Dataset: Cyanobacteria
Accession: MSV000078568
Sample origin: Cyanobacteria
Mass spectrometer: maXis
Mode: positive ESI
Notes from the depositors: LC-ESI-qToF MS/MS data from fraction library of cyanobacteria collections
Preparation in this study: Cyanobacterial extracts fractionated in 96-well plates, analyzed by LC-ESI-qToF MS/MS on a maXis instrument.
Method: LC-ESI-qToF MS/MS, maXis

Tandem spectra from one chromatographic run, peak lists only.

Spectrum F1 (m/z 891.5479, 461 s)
449.2666:1000  465.2609:371  450.2693:356  466.2640:125  451.2761:79  452.2729:48  467.2733:47  463.2436:44  271.0942:42  463.2761:40

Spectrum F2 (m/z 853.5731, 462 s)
409.2754:1000  427.2817:270  391.2632:261  410.2755:238  299.2032:204  431.2609:146  381.2813:130  241.1225:129  411.2757:97  259.1740:91
392.2695:84  430.2353:79  267.1797:72  315.1894:72  853.5712:71  382.2810:68  427.2510:68  428.2916:65

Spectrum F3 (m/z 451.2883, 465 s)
451.2832:1000  449.2669:371  285.2193:34  299.2316:32  175.0365:21  433.2695:18  432.2675:17

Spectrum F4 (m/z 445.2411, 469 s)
445.2350:1000  443.2193:870  249.0502:176  443.3300:145  276.1137:135  425.2630:123  305.1195:109  427.2305:103  301.1383:97  185.1311:92
345.1396:86  428.2277:84  285.2219:82  291.0981:76  397.1736:74  162.0498:66  240.0758:66  343.1939:66

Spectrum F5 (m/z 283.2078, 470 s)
281.1893:1000  168.0971:787  137.1350:773  199.0759:773  135.1171:747  223.1072:667  203.1061:653  161.0607:626  241.0161:626  130.0754:613
215.1499:613  159.0790:600  181.1074:586  189.1606:586  277.8950:586  152.9489:560  232.1208:547  133.0820:533

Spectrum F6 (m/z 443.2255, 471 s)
443.2214:1000  441.2650:128  249.0544:87  427.2259:65  175.1118:52  217.1585:46  279.1407:44  372.2586:42  406.2487:39  441.2072:37
425.2647:36  344.1693:35  263.1592:35  363.2524:33  428.2402:32  151.0425:30  276.1046:30  423.2484:30

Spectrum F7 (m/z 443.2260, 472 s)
223.1343:1000  363.2458:937  345.1480:550  217.1370:541  364.2550:532  314.6813:523  107.0880:486  177.0541:486  203.1887:486  219.1064:477
69.0856:468  274.0667:468  123.0413:450  213.1203:450  254.1271:450  305.0854:450  384.2710:450  147.1170:441

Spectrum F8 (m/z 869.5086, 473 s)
449.2671:1000  445.2346:513  447.2511:432  443.2207:186  659.3947:151  345.1447:104  446.2397:99  659.9003:96  450.2684:94  448.2543:91
310.1208:76  465.2305:67  413.2012:62  444.2240:46  346.1560:43

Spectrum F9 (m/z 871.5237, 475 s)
449.2677:1000  445.2353:281  450.2694:199  446.2391:75  447.2491:59  345.1451:56  659.3972:41

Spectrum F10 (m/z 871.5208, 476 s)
449.2667:1000  445.2338:472  450.2684:223  446.2392:143  447.2495:124  345.1461:100  413.2119:50

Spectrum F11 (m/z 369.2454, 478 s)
369.2412:1000  227.1806:23  161.0582:22  301.7915:22  345.2508:22  230.0605:21  309.1554:20  201.0408:19  151.1109:19  253.2551:19
254.8634:19  340.3531:19  341.1956:19  367.2476:19  156.0835:18  146.0673:17  268.2688:17  338.1943:17

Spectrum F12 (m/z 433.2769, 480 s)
433.2712:1000  431.2542:290  226.9543:86  229.0167:85  282.9604:62  292.1603:62  251.0991:56  428.2437:56  430.2412:54  177.1621:53
243.1676:51  314.1404:50  171.1164:49  294.9429:49  212.0749:48  187.0775:47  123.1159:46  369.2391:45
